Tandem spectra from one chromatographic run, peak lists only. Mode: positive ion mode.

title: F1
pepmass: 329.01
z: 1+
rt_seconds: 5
x: [98.985, 174.993, 176.990, 252.998]
h: [100, 40, 20, 7]

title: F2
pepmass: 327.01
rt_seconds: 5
x: [98.985, 174.993, 223.813, 251.001, 309.059]
h: [100, 61, 4, 16, 4]

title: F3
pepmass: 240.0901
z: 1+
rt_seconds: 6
x: [62.068, 69.032, 73.029, 87.946, 89.061, 133.086, 168.069, 228.966, 240.091]
h: [4, 4, 50, 4, 16, 6, 21, 4, 100]

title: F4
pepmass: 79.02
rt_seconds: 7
x: [61.012, 62.020, 63.999, 79.022]
h: [25, 6, 79, 100]

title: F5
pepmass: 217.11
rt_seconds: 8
x: [111.045, 155.071, 169.829, 173.081, 199.097, 217.107]
h: [14, 20, 4, 44, 6, 100]

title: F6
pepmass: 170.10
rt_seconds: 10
x: [72.045, 83.086, 89.072, 170.097]
h: [36, 5, 100, 93]

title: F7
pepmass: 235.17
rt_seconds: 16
x: [60.021, 69.982, 144.994, 235.170]
h: [4, 3, 16, 100]

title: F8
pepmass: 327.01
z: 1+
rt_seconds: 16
x: [98.985, 174.993, 251.000, 260.887]
h: [100, 44, 14, 5]

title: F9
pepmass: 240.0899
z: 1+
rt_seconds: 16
x: [52.902, 73.029, 76.027, 89.061, 168.070, 240.091]
h: [3, 35, 4, 15, 9, 100]

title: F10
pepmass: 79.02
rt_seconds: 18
x: [61.012, 62.020, 63.999, 79.022]
h: [23, 7, 76, 100]

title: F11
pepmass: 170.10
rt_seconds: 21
x: [72.045, 83.087, 89.072, 170.097]
h: [41, 8, 100, 100]

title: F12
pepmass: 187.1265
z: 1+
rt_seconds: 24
x: [83.086, 88.023, 187.127]
h: [12, 100, 84]

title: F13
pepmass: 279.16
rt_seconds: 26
x: [57.071, 149.024, 150.028, 167.035]
h: [12, 100, 5, 11]

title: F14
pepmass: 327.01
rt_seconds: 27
x: [98.985, 159.949, 174.993, 185.056, 221.186, 251.001]
h: [100, 4, 64, 4, 5, 18]

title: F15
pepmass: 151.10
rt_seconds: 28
x: [58.066, 59.074, 68.095, 70.913, 89.061, 134.061, 139.928]
h: [45, 50, 22, 22, 100, 30, 21]

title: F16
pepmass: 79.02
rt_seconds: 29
x: [61.012, 62.019, 63.999, 79.022]
h: [23, 6, 74, 100]

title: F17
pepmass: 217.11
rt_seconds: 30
x: [55.075, 111.045, 155.058, 155.071, 173.082, 217.107]
h: [4, 16, 5, 28, 42, 100]

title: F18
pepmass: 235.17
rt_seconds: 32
x: [83.905, 144.993, 174.901, 235.170]
h: [4, 18, 4, 100]

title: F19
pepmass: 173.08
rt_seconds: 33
x: [69.880, 89.072, 155.070, 173.080]
h: [5, 8, 7, 100]

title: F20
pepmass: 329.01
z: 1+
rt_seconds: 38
x: [98.985, 174.993, 176.989, 252.999]
h: [100, 28, 15, 9]

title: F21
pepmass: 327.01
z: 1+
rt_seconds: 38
x: [98.985, 174.993, 251.002]
h: [100, 43, 15]

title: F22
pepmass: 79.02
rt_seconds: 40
x: [61.012, 62.020, 63.999, 79.022]
h: [25, 8, 79, 100]

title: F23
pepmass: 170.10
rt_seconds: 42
x: [72.045, 83.086, 89.072, 170.097]
h: [34, 6, 95, 100]

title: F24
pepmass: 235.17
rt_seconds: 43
x: [57.071, 63.994, 69.974, 144.994, 147.980, 214.241, 235.170]
h: [4, 4, 4, 13, 5, 4, 100]

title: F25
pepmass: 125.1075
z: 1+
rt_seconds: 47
x: [57.071, 111.021, 113.145, 125.108]
h: [3, 52, 5, 100]

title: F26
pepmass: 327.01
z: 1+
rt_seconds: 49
x: [98.985, 174.993, 251.001]
h: [100, 45, 15]

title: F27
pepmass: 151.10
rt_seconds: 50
x: [58.066, 58.983, 59.074, 77.052, 89.061, 107.116, 140.157]
h: [66, 32, 85, 39, 100, 43, 45]

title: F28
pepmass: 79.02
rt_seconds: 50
x: [61.012, 62.019, 63.999, 79.022]
h: [18, 6, 71, 100]

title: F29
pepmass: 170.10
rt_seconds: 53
x: [72.045, 83.087, 89.072, 170.097]
h: [45, 6, 100, 94]

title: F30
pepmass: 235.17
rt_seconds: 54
x: [56.058, 77.106, 144.994, 184.896, 235.170]
h: [4, 4, 22, 4, 100]

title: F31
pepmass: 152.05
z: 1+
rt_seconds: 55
x: [58.066, 59.074, 66.071, 89.061, 147.106, 152.048]
h: [15, 19, 3, 12, 3, 100]

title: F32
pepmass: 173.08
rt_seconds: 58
x: [89.072, 93.878, 101.061, 111.044, 155.071, 173.080]
h: [12, 5, 7, 6, 8, 100]

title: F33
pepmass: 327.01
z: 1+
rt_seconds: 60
x: [98.985, 174.993, 251.001]
h: [100, 50, 13]

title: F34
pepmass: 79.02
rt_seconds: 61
x: [61.012, 62.019, 62.991, 63.999, 79.022]
h: [20, 5, 3, 61, 100]

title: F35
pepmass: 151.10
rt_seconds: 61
x: [58.066, 59.074, 75.972, 89.061, 99.862, 104.939, 124.031]
h: [24, 70, 12, 100, 12, 12, 14]

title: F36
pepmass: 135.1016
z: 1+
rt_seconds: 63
x: [51.375, 53.208, 67.776, 73.066, 95.565, 110.227]
h: [77, 90, 76, 100, 85, 87]

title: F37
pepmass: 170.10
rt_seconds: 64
x: [72.045, 83.087, 89.072, 170.097]
h: [44, 7, 94, 100]

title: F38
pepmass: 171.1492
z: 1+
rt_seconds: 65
x: [72.045, 83.087, 89.072, 171.150]
h: [27, 8, 57, 100]

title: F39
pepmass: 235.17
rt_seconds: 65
x: [51.945, 57.917, 127.138, 144.993, 150.170, 159.160, 169.887, 235.170]
h: [4, 4, 5, 21, 5, 5, 6, 100]

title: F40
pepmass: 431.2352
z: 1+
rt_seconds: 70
x: [98.876, 239.109, 263.048, 319.110, 335.279, 375.128, 375.174, 416.470, 431.238]
h: [4, 4, 7, 31, 6, 5, 100, 5, 29]

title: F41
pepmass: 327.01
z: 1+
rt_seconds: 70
x: [98.985, 174.993, 251.001]
h: [100, 52, 13]

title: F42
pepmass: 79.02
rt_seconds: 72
x: [61.012, 62.020, 63.999, 79.022]
h: [21, 8, 71, 100]

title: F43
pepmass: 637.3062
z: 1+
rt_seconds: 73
x: [57.071, 83.050, 147.118, 239.049, 337.024, 393.087, 469.119, 525.183, 526.187, 581.245, 582.247, 637.308]
h: [14, 6, 7, 6, 36, 32, 13, 46, 6, 100, 11, 94]

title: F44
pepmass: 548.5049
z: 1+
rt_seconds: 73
x: [107.050, 149.060, 163.112, 167.071, 419.353, 475.416]
h: [92, 100, 13, 41, 38, 37]

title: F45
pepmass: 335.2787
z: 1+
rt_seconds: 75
x: [57.071, 71.087, 83.086, 85.102, 89.061, 99.118, 107.071, 133.086, 141.164, 151.097, 177.113, 195.123, 335.280]
h: [33, 51, 7, 52, 100, 6, 8, 56, 5, 7, 16, 77, 51]

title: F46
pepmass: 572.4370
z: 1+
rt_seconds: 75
x: [57.071, 71.087, 73.066, 83.086, 85.102, 89.061, 117.092, 133.086, 141.164, 177.113, 221.139, 273.243, 555.412, 572.439]
h: [21, 37, 7, 9, 42, 100, 9, 74, 8, 26, 7, 7, 13, 46]

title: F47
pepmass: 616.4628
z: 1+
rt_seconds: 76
x: [57.071, 71.087, 73.066, 83.086, 85.102, 87.045, 89.061, 117.092, 133.086, 141.164, 177.113, 229.217, 599.439, 616.465]
h: [22, 35, 7, 9, 40, 8, 100, 9, 74, 9, 26, 6, 12, 56]

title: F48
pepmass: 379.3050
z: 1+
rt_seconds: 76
x: [57.071, 71.087, 83.086, 85.102, 89.061, 99.118, 133.086, 141.164, 151.097, 177.113, 195.123, 229.217, 239.150, 379.307]
h: [29, 40, 8, 45, 100, 6, 72, 5, 6, 16, 5, 5, 42, 48]

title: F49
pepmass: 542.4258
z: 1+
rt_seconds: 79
x: [57.071, 71.087, 85.102, 87.045, 89.061, 99.118, 103.040, 117.092, 133.087, 177.113, 199.170, 371.229, 525.404, 542.433]
h: [30, 33, 45, 8, 100, 10, 8, 7, 80, 30, 46, 14, 30, 75]

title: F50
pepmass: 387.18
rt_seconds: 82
x: [105.071, 175.016, 331.132, 332.135]
h: [100, 6, 54, 4]

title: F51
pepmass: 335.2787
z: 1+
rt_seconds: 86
x: [57.071, 71.087, 83.086, 85.102, 89.061, 99.118, 107.071, 133.087, 141.164, 151.097, 177.113, 195.123, 335.280]
h: [34, 48, 8, 56, 100, 7, 7, 51, 5, 7, 16, 78, 54]

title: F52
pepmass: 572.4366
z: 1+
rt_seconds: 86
x: [57.071, 71.087, 73.066, 83.086, 85.102, 89.061, 99.118, 117.092, 133.086, 141.164, 177.113, 229.217, 555.412, 572.439]
h: [23, 38, 7, 9, 43, 100, 7, 8, 68, 7, 25, 6, 13, 45]

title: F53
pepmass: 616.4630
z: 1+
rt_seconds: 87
x: [57.071, 71.087, 73.066, 83.086, 85.102, 87.045, 89.061, 117.092, 133.086, 141.164, 177.113, 229.217, 599.440, 616.465]
h: [23, 34, 8, 8, 40, 8, 100, 9, 74, 8, 25, 7, 12, 64]

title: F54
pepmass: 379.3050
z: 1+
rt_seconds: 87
x: [57.071, 71.087, 83.086, 85.102, 89.061, 99.118, 133.086, 141.164, 151.097, 177.113, 195.123, 229.217, 239.150, 379.307]
h: [29, 41, 9, 47, 100, 5, 74, 6, 5, 19, 5, 5, 42, 54]

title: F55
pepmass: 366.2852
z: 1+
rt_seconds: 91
x: [57.071, 59.050, 71.087, 85.102, 87.045, 89.061, 103.040, 103.076, 147.102, 163.097, 191.092, 209.103, 229.217, 349.259]
h: [27, 21, 41, 48, 28, 24, 67, 23, 40, 91, 32, 81, 19, 100]

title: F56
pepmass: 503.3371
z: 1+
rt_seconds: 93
x: [89.061, 103.040, 119.086, 133.086, 185.133, 191.144, 203.144, 219.175, 231.139, 305.212, 449.306, 467.317, 485.328, 503.335]
h: [22, 31, 15, 15, 14, 33, 29, 18, 17, 19, 37, 80, 52, 100]

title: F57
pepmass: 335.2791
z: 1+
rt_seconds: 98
x: [57.071, 71.087, 83.086, 85.102, 89.061, 99.118, 107.071, 133.086, 151.097, 177.113, 195.123, 335.280]
h: [31, 48, 7, 52, 100, 4, 7, 52, 8, 16, 83, 49]

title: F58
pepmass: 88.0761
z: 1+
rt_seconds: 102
x: [70.066, 72.045, 72.082, 88.077]
h: [25, 22, 2, 100]

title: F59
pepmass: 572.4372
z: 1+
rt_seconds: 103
x: [57.071, 71.087, 83.087, 85.102, 87.045, 89.061, 103.040, 117.092, 133.086, 141.164, 177.113, 273.242, 555.409, 572.440]
h: [24, 38, 11, 46, 9, 100, 9, 7, 69, 8, 22, 9, 10, 52]

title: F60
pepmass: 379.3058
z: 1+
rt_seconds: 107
x: [57.071, 71.087, 85.102, 89.061, 133.087, 141.165, 151.097, 177.113, 239.150, 273.243, 335.279, 379.307]
h: [26, 43, 40, 100, 73, 5, 4, 19, 44, 4, 4, 61]

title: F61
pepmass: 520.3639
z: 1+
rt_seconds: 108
x: [89.061, 191.144, 203.144, 213.127, 219.175, 231.139, 247.170, 305.213, 449.305, 467.317, 468.317, 485.330, 503.338, 520.367]
h: [11, 26, 10, 8, 9, 13, 8, 25, 37, 100, 14, 42, 86, 91]

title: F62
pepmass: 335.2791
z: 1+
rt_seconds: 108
x: [57.071, 71.087, 83.087, 85.102, 89.061, 99.118, 107.071, 133.086, 141.164, 151.097, 177.113, 195.124, 335.280]
h: [34, 55, 7, 55, 100, 7, 8, 57, 6, 7, 14, 78, 57]

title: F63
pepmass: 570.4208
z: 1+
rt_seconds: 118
x: [57.071, 59.050, 71.087, 73.066, 85.102, 87.045, 89.061, 103.040, 103.076, 133.087, 147.066, 177.113, 257.249, 570.423]
h: [23, 11, 26, 10, 19, 12, 56, 100, 16, 22, 9, 8, 8, 43]

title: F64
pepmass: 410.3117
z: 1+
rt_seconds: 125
x: [57.071, 59.050, 71.087, 85.102, 89.061, 103.040, 103.076, 121.087, 133.086, 207.124, 235.119, 253.129, 393.286, 410.313]
h: [27, 18, 40, 44, 19, 100, 74, 19, 23, 28, 14, 38, 100, 27]

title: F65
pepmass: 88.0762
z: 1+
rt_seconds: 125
x: [70.066, 72.045, 88.077]
h: [25, 20, 100]

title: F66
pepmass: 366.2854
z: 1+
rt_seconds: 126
x: [57.071, 59.050, 71.087, 85.102, 87.045, 103.040, 103.076, 147.102, 163.097, 165.113, 191.092, 209.103, 229.217, 349.260]
h: [23, 22, 34, 45, 21, 62, 22, 36, 75, 15, 28, 75, 15, 100]

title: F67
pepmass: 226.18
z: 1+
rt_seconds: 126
x: [57.071, 67.055, 69.071, 81.071, 83.086, 95.086, 97.102, 107.086, 121.102, 163.149, 180.175, 181.160, 198.186, 226.181]
h: [4, 4, 6, 16, 18, 13, 10, 11, 12, 24, 43, 12, 12, 100]

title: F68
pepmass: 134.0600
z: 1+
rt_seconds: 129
x: [53.040, 79.055, 91.055, 105.071, 106.066, 107.086, 116.050, 134.061]
h: [2, 11, 20, 5, 30, 1, 9, 100]

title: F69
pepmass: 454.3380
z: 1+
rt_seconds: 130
x: [57.071, 59.050, 71.087, 83.087, 85.102, 89.061, 103.040, 103.076, 133.087, 147.066, 147.102, 297.155, 437.312, 454.339]
h: [21, 17, 32, 8, 39, 35, 100, 27, 24, 11, 26, 21, 53, 68]

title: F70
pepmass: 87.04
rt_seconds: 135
x: [70.066]
h: [100]

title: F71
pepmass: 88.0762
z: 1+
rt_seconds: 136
x: [70.066, 72.045, 88.077]
h: [25, 18, 100]

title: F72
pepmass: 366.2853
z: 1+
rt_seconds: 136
x: [57.071, 59.050, 71.087, 85.102, 87.045, 103.040, 103.076, 147.102, 163.097, 191.092, 209.103, 229.217, 303.254, 349.260]
h: [23, 16, 39, 34, 20, 65, 22, 37, 75, 26, 86, 16, 18, 100]

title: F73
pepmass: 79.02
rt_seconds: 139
x: [61.012, 62.020, 63.999, 79.022]
h: [22, 4, 70, 100]

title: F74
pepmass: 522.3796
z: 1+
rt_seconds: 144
x: [175.149, 187.148, 205.159, 219.175, 223.170, 231.138, 307.228, 393.281, 433.311, 451.320, 469.332, 487.343, 505.355, 522.381]
h: [19, 16, 25, 8, 24, 9, 17, 10, 9, 37, 98, 57, 100, 82]

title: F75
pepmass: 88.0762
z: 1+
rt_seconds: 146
x: [58.030, 70.066, 72.045, 88.077]
h: [1, 26, 16, 100]

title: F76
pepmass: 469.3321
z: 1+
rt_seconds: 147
x: [107.086, 173.134, 175.150, 187.149, 191.144, 205.160, 215.145, 231.138, 233.155, 411.291, 433.314, 439.324, 451.324, 469.333]
h: [3, 3, 4, 6, 12, 12, 6, 5, 9, 3, 3, 9, 23, 100]

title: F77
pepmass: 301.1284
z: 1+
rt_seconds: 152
x: [69.035, 83.050, 85.029, 111.045, 119.050, 120.053, 129.055, 147.066, 165.076, 265.108, 283.115]
h: [15, 5, 4, 7, 100, 4, 18, 9, 10, 5, 4]

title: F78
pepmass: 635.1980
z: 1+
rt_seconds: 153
x: [69.035, 83.050, 85.029, 111.045, 129.055, 171.066, 189.076, 285.077, 297.076, 327.087, 447.131, 448.134, 515.156, 635.199]
h: [12, 9, 9, 15, 21, 20, 23, 28, 11, 38, 100, 11, 7, 13]

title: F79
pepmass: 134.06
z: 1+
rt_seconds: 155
x: [53.040, 73.066, 79.055, 88.077, 91.055, 105.071, 106.066, 107.050, 116.050, 116.072, 134.061]
h: [1, 2, 12, 3, 20, 4, 35, 2, 8, 2, 100]

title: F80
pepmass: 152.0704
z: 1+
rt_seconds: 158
x: [80.051, 104.050, 105.058, 120.045, 133.053, 134.061, 135.064, 152.071]
h: [4, 6, 7, 17, 18, 100, 5, 9]

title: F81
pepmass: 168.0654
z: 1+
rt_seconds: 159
x: [85.066, 150.056, 151.059, 168.067]
h: [12, 100, 5, 28]

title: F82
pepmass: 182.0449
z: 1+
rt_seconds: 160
x: [95.013, 95.050, 100.051, 108.045, 110.061, 136.040, 154.050, 164.035, 182.046]
h: [5, 3, 5, 8, 7, 14, 22, 40, 100]

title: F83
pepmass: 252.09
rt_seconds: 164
x: [59.050, 98.985, 117.056, 172.040, 204.066, 252.087]
h: [14, 21, 9, 32, 100, 33]

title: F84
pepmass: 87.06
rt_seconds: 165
x: [59.061, 70.030, 70.066, 87.056]
h: [2, 2, 16, 100]

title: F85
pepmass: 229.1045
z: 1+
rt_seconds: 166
x: [57.920, 83.087, 127.040, 130.066, 176.957, 184.208, 229.105]
h: [4, 6, 5, 5, 5, 5, 100]

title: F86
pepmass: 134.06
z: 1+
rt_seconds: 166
x: [53.040, 79.055, 91.055, 104.050, 105.034, 106.066, 107.050, 107.069, 109.065, 116.050, 132.045, 134.061]
h: [2, 9, 17, 3, 1, 33, 1, 1, 2, 12, 1, 100]

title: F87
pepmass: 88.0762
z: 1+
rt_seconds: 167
x: [70.066, 72.046, 88.077]
h: [25, 4, 100]

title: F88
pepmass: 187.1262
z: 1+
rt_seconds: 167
x: [83.087, 88.023, 123.056, 126.056, 127.039, 187.127]
h: [13, 97, 10, 4, 4, 100]

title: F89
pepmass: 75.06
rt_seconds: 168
x: [58.030, 75.056]
h: [100, 36]

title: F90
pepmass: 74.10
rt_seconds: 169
x: [58.030, 74.097]
h: [33, 100]

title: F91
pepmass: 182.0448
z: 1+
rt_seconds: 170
x: [71.050, 95.014, 100.052, 108.045, 110.061, 117.055, 136.040, 154.050, 163.051, 164.035, 182.046]
h: [8, 5, 3, 13, 8, 3, 15, 29, 4, 42, 100]

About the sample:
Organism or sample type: Pseudomonas_sp
Instrument: Q Exactive
Study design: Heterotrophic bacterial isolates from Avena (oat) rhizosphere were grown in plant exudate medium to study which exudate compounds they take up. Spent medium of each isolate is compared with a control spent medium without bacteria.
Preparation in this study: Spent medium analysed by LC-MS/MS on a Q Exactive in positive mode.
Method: Q Exactive, positive mode, LC-MS/MS
Material: spent medium
Strain: URHB0015
Treatment: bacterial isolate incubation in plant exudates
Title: Avena isolates exudates uptake
MassIVE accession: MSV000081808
